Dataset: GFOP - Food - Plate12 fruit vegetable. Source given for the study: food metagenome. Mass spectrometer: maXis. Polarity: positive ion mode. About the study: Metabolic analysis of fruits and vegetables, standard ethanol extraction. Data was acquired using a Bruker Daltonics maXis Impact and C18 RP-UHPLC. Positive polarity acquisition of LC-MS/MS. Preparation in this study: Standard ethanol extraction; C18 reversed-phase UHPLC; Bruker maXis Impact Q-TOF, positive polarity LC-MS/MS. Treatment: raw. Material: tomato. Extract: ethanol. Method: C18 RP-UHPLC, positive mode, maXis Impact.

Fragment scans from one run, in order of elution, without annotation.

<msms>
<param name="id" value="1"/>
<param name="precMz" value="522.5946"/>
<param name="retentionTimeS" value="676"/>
<mz_values>270.2813 270.3120 298.3112 520.5840 522.5941</mz_values>
<intensity_values>3 3 5 11 100</intensity_values>
</msms>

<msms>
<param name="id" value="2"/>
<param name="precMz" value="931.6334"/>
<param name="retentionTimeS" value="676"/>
<mz_values>87.0447 157.1254 475.2862 533.3201 534.3289 591.3653 649.4086 707.4526 765.4894 881.5811 907.6290 928.1422 928.6416 931.6240</mz_values>
<intensity_values>5 2 4 5 2 3 5 3 4 3 2 3 2 100</intensity_values>
</msms>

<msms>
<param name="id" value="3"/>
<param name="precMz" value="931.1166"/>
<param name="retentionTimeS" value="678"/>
<mz_values>87.0463 117.0924 175.1285 200.1240 417.2477 475.3015 533.3319 591.3724 649.3728 649.4160 650.4119 765.4860 823.5349 882.5691 907.6169 928.1442 928.6343 931.1189</mz_values>
<intensity_values>2 2 2 2 2 3 3 2 3 3 2 3 2 2 3 2 2 100</intensity_values>
</msms>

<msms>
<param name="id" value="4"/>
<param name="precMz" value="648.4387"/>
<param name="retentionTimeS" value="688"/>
<mz_values>337.1057 380.2545 438.7897 632.0851 648.4411</mz_values>
<intensity_values>5 5 4 4 100</intensity_values>
</msms>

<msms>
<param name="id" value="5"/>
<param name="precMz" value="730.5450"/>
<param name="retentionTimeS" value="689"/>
<mz_values>95.0858 109.1023 123.1164 148.9979 183.0423 247.2401 263.2363 265.2502 337.2731 339.2899 341.3047 601.5153 602.5212 603.5347 604.5379 605.5426 727.5112 727.9769</mz_values>
<intensity_values>3 3 4 4 7 3 4 6 6 8 5 15 6 100 44 11 6 4</intensity_values>
</msms>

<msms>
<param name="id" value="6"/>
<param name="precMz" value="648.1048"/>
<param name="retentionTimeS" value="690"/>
<mz_values>337.1042 438.2894 632.4220 648.1019</mz_values>
<intensity_values>5 4 7 100</intensity_values>
</msms>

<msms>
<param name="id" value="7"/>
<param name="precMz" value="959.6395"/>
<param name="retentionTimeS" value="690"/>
<mz_values>200.1223 215.1583 417.2436 475.2910 533.3278 591.3635 649.4114 707.4400 765.4985 823.5398 957.1528 957.6580 959.6373</mz_values>
<intensity_values>3 3 2 3 2 2 3 2 2 4 2 3 100</intensity_values>
</msms>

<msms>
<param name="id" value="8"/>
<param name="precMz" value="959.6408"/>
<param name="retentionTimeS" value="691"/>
<mz_values>87.0439 117.0893 157.1260 186.1261 417.2505 475.2940 476.2885 649.4043 707.4636 765.4869 823.5351 957.6777 959.6391</mz_values>
<intensity_values>4 2 3 2 2 2 2 2 2 3 3 2 100</intensity_values>
</msms>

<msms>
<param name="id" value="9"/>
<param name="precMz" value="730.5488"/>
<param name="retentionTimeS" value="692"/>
<mz_values>95.0861 109.1011 121.1014 123.1157 148.9962 149.1312 183.0422 263.2366 265.2526 339.2911 341.3068 601.5160 602.5272 603.5337 604.5382 605.5458 727.4624 727.5173</mz_values>
<intensity_values>3 3 3 3 5 2 6 3 5 7 4 15 6 100 32 9 4 4</intensity_values>
</msms>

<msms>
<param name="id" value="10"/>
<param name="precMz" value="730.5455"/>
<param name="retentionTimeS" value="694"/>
<mz_values>121.1010 123.1169 135.1155 183.0412 245.2259 263.2371 265.2531 339.2915 341.3022 601.5186 602.5181 603.5352 604.5368 605.5419 727.4691 727.5130 727.9725 728.4817</mz_values>
<intensity_values>3 4 3 7 3 6 4 8 5 16 8 100 34 8 5 4 3 3</intensity_values>
</msms>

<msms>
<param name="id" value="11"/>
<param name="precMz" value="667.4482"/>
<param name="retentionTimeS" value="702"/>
<mz_values>311.2924 447.2963 651.4357 665.5416 667.4448</mz_values>
<intensity_values>7 5 5 7 100</intensity_values>
</msms>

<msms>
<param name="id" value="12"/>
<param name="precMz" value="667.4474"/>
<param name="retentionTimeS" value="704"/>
<mz_values>283.2658 311.2938 651.7729 664.5282 665.5084 667.4438</mz_values>
<intensity_values>22 7 12 8 7 100</intensity_values>
</msms>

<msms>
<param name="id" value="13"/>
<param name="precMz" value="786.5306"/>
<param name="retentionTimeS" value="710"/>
<mz_values>123.0913 124.0872 125.0827 126.0892 127.0844 184.0723 187.0368 337.1666 495.2679 496.2694 551.3287 552.3331 603.5338 607.3887 608.3942 609.4008 663.4524 664.4596</mz_values>
<intensity_values>10 100 38 3 3 17 3 4 15 4 22 3 7 25 9 3 16 10</intensity_values>
</msms>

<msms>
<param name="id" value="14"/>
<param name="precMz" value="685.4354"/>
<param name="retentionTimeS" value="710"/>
<mz_values>682.6365 685.4351</mz_values>
<intensity_values>2 100</intensity_values>
</msms>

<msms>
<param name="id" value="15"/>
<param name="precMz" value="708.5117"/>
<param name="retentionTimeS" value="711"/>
<mz_values>439.2063 440.1982 495.2652 496.2710 497.2734 551.3286 552.2576 552.3303 553.3344 607.3896 608.3939 609.3984 663.4525 664.4597 665.4631 705.4584 708.5034</mz_values>
<intensity_values>9 4 74 16 7 100 3 38 5 96 40 6 79 40 9 4 4</intensity_values>
</msms>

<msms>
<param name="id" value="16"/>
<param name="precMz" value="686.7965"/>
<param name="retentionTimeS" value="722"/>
<mz_values>389.2541 496.9429 670.7842 684.3754 686.7930</mz_values>
<intensity_values>6 7 6 6 100</intensity_values>
</msms>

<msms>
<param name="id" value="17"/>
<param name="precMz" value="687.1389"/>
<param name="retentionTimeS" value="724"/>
<mz_values>447.2974 496.3405 621.4296 685.4367 687.1325</mz_values>
<intensity_values>4 4 4 16 100</intensity_values>
</msms>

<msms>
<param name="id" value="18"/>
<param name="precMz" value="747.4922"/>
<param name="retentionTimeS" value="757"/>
<mz_values>148.9979 167.0069 301.2127 465.2353 467.2571 469.2705 601.5175 603.5368 604.5371 621.4890 622.4909 623.5007 624.5108 625.5196 626.5189 744.4781 745.4758 747.4909</mz_values>
<intensity_values>100 10 8 6 13 13 7 40 13 9 6 17 9 72 17 6 34 48</intensity_values>
</msms>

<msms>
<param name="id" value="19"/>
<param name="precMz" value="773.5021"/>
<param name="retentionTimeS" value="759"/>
<mz_values>148.9987 170.9810 184.0739 325.2086 327.2354 329.2443 467.2506 469.2722 471.2809 489.2403 493.2696 603.5385 629.5693 651.5340 770.4806 771.4780 773.5069</mz_values>
<intensity_values>15 6 6 4 6 6 5 8 4 8 4 5 7 12 4 14 100</intensity_values>
</msms>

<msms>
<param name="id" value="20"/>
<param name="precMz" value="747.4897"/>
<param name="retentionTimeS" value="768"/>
<mz_values>148.9978 167.0092 467.2588 469.2679 600.4998 601.5208 603.5363 604.5411 621.4847 623.5020 625.5172 626.5192 744.1609 744.4961 744.8270 745.1679 745.4720 747.4915</mz_values>
<intensity_values>100 8 10 8 6 7 30 14 11 15 63 17 14 21 18 6 31 50</intensity_values>
</msms>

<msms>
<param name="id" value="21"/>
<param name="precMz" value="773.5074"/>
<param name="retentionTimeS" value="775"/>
<mz_values>149.0000 170.9790 184.0750 327.2261 329.2398 489.2298 491.2480 493.2782 603.5298 629.5487 649.5323 651.5284 652.5244 770.4842 771.4852 773.5063</mz_values>
<intensity_values>8 4 6 5 4 7 7 3 6 6 4 14 3 9 16 100</intensity_values>
</msms>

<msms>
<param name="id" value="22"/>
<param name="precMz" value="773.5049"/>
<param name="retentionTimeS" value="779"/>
<mz_values>148.9987 170.9794 184.0737 325.2088 327.2219 329.2404 467.2469 469.2649 489.2330 491.2495 493.2680 603.5389 649.5187 651.5298 652.5438 770.4789 771.4835 773.5086</mz_values>
<intensity_values>12 6 6 4 2 3 6 4 5 5 5 4 3 9 4 4 11 100</intensity_values>
</msms>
